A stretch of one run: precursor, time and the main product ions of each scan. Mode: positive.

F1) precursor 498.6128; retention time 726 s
73.0275;50, 89.0589;67, 133.0851;100, 163.0860;70, 188.1045;63, 210.1167;62, 214.0998;50, 221.1369;78, 243.1484;68, 331.7117;59, 371.2288;58, 463.4907;81, 469.2818;93, 492.2599;78

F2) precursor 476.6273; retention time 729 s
87.0426;23, 91.0769;13, 102.0676;15, 133.0874;28, 177.1139;49, 199.1245;34, 221.1391;73, 243.1537;69, 265.1668;100, 309.1934;37, 353.2195;14, 397.2475;18, 419.2534;15, 427.2794;14

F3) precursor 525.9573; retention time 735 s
232.1326;1, 265.1605;1, 353.2131;1, 373.8702;2, 488.0261;1, 505.9751;6, 506.0083;2, 506.3026;2, 513.6024;1, 525.9557;100

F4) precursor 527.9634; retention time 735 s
73.0278;45, 89.0597;94, 133.0866;55, 144.0791;76, 199.1244;63, 241.0815;58, 254.1426;46, 265.1658;62, 298.1678;48, 331.1948;91, 345.8584;50, 441.2633;46, 521.2945;100, 521.9634;92

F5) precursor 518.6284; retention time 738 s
133.0857;2, 196.0924;2, 199.1269;1, 222.1394;2, 240.1192;1, 248.9604;1, 321.2617;1, 336.8756;2, 372.1878;1, 497.9406;2, 518.6262;100

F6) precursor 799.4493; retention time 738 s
67.0153;1, 197.0863;1, 231.1077;2, 670.9147;1, 759.4653;1, 769.4575;1, 769.9606;1, 770.4586;1, 791.4722;1, 795.3907;2, 795.4783;1, 797.0427;2, 797.3235;1, 799.4479;100

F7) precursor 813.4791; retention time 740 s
83.0496;1, 87.0428;1, 89.0604;1, 133.0865;1, 178.1113;1, 254.1388;1, 749.3101;1, 781.4360;1, 802.9567;1, 813.4796;100

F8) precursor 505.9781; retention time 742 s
73.0637;1, 80.0527;2, 133.0870;4, 155.1024;1, 177.1122;2, 199.1272;3, 221.1363;3, 243.1513;8, 287.1792;2, 309.6931;1, 353.2196;2, 375.2351;2, 485.2943;2, 505.9802;100

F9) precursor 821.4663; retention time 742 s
67.0175;1, 533.4411;1, 622.7489;1, 622.7946;1, 791.4595;3, 791.9640;2, 792.4617;1, 805.1723;2, 811.9614;1, 816.5464;1, 818.8265;2, 821.4612;100

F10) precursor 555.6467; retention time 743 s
73.0273;3, 73.0631;2, 87.0451;5, 89.0603;44, 102.0687;11, 117.0891;3, 124.0796;9, 133.0853;16, 177.1132;11, 195.0642;3, 262.1250;4, 337.1688;2, 526.6176;3, 555.6402;100

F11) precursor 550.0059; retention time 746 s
89.0602;2, 133.0870;2, 155.0989;1, 177.1140;1, 199.1260;2, 221.1385;2, 243.1537;2, 265.1647;2, 309.1945;1, 353.2181;1, 397.2420;1, 419.2580;1, 463.2833;1, 550.0049;100

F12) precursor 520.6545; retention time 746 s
87.0428;1, 89.0577;2, 133.0883;3, 177.1117;1, 190.1196;1, 221.1399;7, 234.1471;2, 243.1536;5, 265.1640;4, 309.6910;1, 353.2152;2, 375.2347;1, 491.2961;3, 520.6537;100

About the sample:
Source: Mus musculus
Acquired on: 6545 Q-TOF LC/MS
Health: ARDS
Material: bronchoalveolar lavage fluid
Latitude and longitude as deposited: 40.00 N, 83.02 W
Extract: chloroform-methanol-water (1:3:1)
Treatment: ARDS, engineered EVs (IL4)
Data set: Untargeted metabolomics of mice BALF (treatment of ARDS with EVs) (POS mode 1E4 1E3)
